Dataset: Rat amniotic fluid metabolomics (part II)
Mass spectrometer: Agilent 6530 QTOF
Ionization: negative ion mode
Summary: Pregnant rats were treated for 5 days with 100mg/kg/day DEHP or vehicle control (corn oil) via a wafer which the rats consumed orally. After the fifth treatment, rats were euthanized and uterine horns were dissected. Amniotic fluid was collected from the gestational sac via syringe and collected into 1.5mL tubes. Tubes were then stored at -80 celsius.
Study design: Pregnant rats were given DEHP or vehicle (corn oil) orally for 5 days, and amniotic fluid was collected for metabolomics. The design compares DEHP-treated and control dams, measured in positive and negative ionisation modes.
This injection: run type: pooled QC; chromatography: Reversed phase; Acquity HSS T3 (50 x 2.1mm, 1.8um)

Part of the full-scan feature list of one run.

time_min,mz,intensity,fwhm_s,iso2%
1.68,260.876,9.1e2,7,-
1.70,208.972,2.8e3,23,-
1.70,226.918,2.1e3,42,-
1.70,232.925,1.1e3,13,-
1.71,201.039,1.2e3,6,-
1.73,87.009,1.6e3,6,-
1.73,199.026,1.5e3,6,-
1.73,218.985,1.3e3,4,-
1.74,412.147,2.9e3,5,-
1.74,305.058,1.6e3,4,-
1.74,213.038,1.2e3,5,-
1.74,234.096,9.2e2,5,-
1.75,356.121,4.9e3,7,-
1.75,222.987,3.5e3,5,-
1.75,283.104,1.3e3,6,-
1.75,222.989,3.4e3,6,-
1.75,219.078,1.5e3,16,-
1.75,162.997,1.2e3,10,-
1.75,116.928,1.0e3,47,-
1.76,303.063,4.5e3,6,-
1.77,255.232,1.1e3,6,-
1.78,427.140,4.2e3,3,-
1.78,286.072,1.3e3,7,-
1.79,203.007,1.2e3,9,-
1.80,144.066,4.6e3,4,-
1.80,387.019,1.1e3,4,-
1.80,317.099,1.0e3,3,-
1.80,303.052,4.9e3,3,-
1.80,285.916,4.1e3,7,-
1.80,305.050,2.3e3,3,-
1.80,428.133,1.9e3,3,-
1.80,335.060,1.7e3,6,-
1.80,365.041,1.5e3,5,-
1.80,325.031,1.2e3,5,-
1.81,347.976,1.5e3,6,-
1.81,249.939,1.0e3,6,-
1.82,196.020,4.2e3,6,-
1.82,287.914,2.9e3,6,-
1.82,290.001,2.9e3,6,-
1.83,219.999,3.1e3,6,-
1.83,410.991,3.0e3,6,-
1.83,412.987,1.8e3,5,-
1.83,401.037,9.7e2,4,-
1.84,296.018,2.8e3,6,-
1.84,256.032,2.1e3,7,-
1.84,321.094,2.0e3,5,-
1.84,285.984,1.9e3,6,-
1.84,411.058,1.6e3,5,-
1.84,198.018,1.5e3,6,-
1.84,341.963,1.3e3,7,-
1.84,182.045,1.0e3,7,-
1.85,272.057,3.1e3,7,-
1.85,340.106,2.8e3,6,-
1.85,357.989,1.3e3,5,-
1.85,337.950,1.1e3,6,-
1.90,201.037,1.9e3,31,-
1.90,190.927,1.1e3,38,-
1.90,237.091,1.1e3,12,-
1.91,269.087,1.9e3,20,-
1.92,373.099,1.2e3,5,-
1.92,166.930,1.2e3,5,-
1.93,204.087,1.5e3,10,-
1.93,178.974,1.0e3,6,-
1.95,207.931,1.0e3,38,-
1.95,218.982,1.4e3,14,-
1.96,299.068,1.1e3,6,-
1.96,117.056,1.1e3,7,-
1.96,210.076,1.1e3,9,-
1.97,277.086,4.8e3,8,-
1.97,166.928,1.2e3,27,-
1.98,232.922,1.3e3,17,-
1.98,148.980,1.2e3,16,-
1.99,217.031,2.3e3,32,-
2.00,166.930,1.0e3,4,-
2.00,209.065,1.0e3,6,-
2.00,197.022,1.6e3,33,-
2.00,310.935,9.5e2,13,-
2.00,130.962,9.5e2,27,-
2.01,248.961,1.5e3,9,-
2.01,248.899,1.2e3,13,-
2.04,205.840,1.0e3,26,-
2.04,131.087,9.1e2,7,-
2.05,199.025,1.8e3,12,-
2.05,178.976,1.2e3,8,-
2.05,203.050,9.0e2,4,-
2.05,203.005,1.7e3,11,-
2.05,87.009,1.5e3,3,-
2.05,147.065,1.3e3,27,-
2.06,213.040,1.3e3,4,-
2.07,141.016,2.0e3,4,-
2.07,269.084,1.4e3,5,-
2.07,257.072,1.3e3,8,-
2.07,283.079,1.1e3,5,-
2.07,331.067,1.1e3,2,-
2.07,325.110,9.7e2,4,-
2.08,343.068,1.1e3,4,-
2.08,347.110,1.1e3,4,-
2.09,177.023,3.4e3,8,-
2.09,305.054,1.9e3,7,-
2.10,267.096,1.6e3,6,-
2.10,359.109,9.4e2,5,-
2.10,366.137,1.4e3,8,-
2.10,385.125,1.3e3,4,-
2.10,188.092,1.1e3,5,-
2.11,234.987,2.1e3,5,-
2.11,188.090,1.2e3,7,-
2.13,253.069,3.7e3,11,-
2.13,327.024,1.3e3,10,-
2.14,209.065,1.4e3,12,-
2.14,178.977,1.3e3,5,-
2.15,295.100,3.1e3,8,-
2.15,265.036,1.6e3,9,-
2.15,343.059,1.3e3,2,-
2.16,345.106,1.2e3,7,-
2.17,347.109,2.2e3,7,-
2.17,251.015,1.6e3,16,-
2.17,133.050,1.4e3,11,-
2.18,216.087,2.6e3,4,-
2.18,303.081,1.9e3,9,-
2.18,257.076,1.4e3,8,-
2.18,71.051,1.1e3,12,-
2.18,312.986,1.0e3,13,-
2.20,227.054,3.3e3,15,-
2.20,185.041,9.6e2,8,-
2.20,172.998,4.3e3,15,-
2.22,204.087,1.9e3,9,-
2.23,244.998,2.4e3,16,-
2.23,208.969,1.2e3,14,-
2.23,178.975,1.1e3,11,-
2.24,401.113,1.4e3,12,-
2.25,463.102,1.2e3,11,-
2.25,146.983,2.6e3,6,-
2.25,433.122,1.5e3,5,-
2.27,295.097,1.6e3,4,-
2.27,232.921,1.1e3,5,-
2.27,231.046,9.2e2,4,-
2.31,218.983,1.3e3,17,-
2.32,190.926,1.3e3,9,-
2.32,199.024,1.0e3,7,-
2.32,248.900,9.7e2,9,-
2.32,310.931,9.6e2,8,-
2.33,299.068,1.1e3,6,-
2.34,242.943,2.9e3,32,-
2.35,140.986,3.3e3,22,-
2.35,147.000,2.7e3,6,-
2.35,180.972,2.0e3,35,-
2.35,102.957,1.7e3,12,-
2.35,248.964,1.4e3,17,-
2.38,276.084,2.5e3,12,-
2.38,338.051,9.1e2,7,-
2.39,289.944,3.1e3,11,-
2.39,291.942,1.9e3,12,-
2.39,301.053,1.8e3,12,-
2.39,218.101,1.4e3,8,-
2.39,331.093,1.4e3,7,-
2.40,275.055,4.2e3,8,-
2.40,239.078,2.0e3,4,-
2.40,310.111,1.5e3,7,-
2.40,243.135,1.4e3,6,-
2.40,299.974,1.3e3,12,-
2.40,334.074,1.1e3,10,-
2.40,477.076,9.1e2,10,-
2.40,147.011,4.4e3,8,-
2.40,404.157,2.4e3,4,-
2.40,421.045,2.3e3,10,-
2.40,290.016,2.3e3,3,-
2.40,353.132,1.2e3,3,-
2.40,144.066,1.2e3,13,-
2.40,465.069,1.1e3,9,-
2.40,443.141,9.8e2,10,-
2.40,473.067,9.7e2,9,-
2.41,99.009,2.8e3,8,-
2.42,87.045,3.5e3,6,-
2.42,487.094,2.0e3,7,-
2.42,186.041,1.3e3,6,-
2.42,292.016,1.2e3,11,-
2.42,482.092,1.2e3,9,-
2.42,554.166,1.2e3,8,-
2.43,585.117,2.9e3,8,-
2.43,566.199,2.8e3,8,-
2.43,135.030,2.5e3,8,-
2.43,549.145,1.6e3,7,-
2.43,148.046,1.5e3,9,-
2.43,446.136,1.3e3,8,-
2.43,262.059,1.3e3,7,-
2.43,725.254,1.2e3,4,-
2.43,221.055,1.2e3,3,-
2.43,225.055,1.1e3,11,-
2.43,355.146,1.1e3,7,-
2.44,422.154,3.9e3,6,-
2.44,293.054,3.1e3,9,-
2.44,470.079,2.9e3,8,-
2.44,326.122,1.1e3,9,-
2.44,720.240,1.0e3,8,-
2.44,616.140,9.5e2,8,58
2.44,708.226,9.5e2,7,-
2.44,906.297,9.1e2,8,-
2.45,445.120,4.9e3,10,-
2.45,481.090,4.3e3,9,-
2.45,422.157,4.0e3,5,-
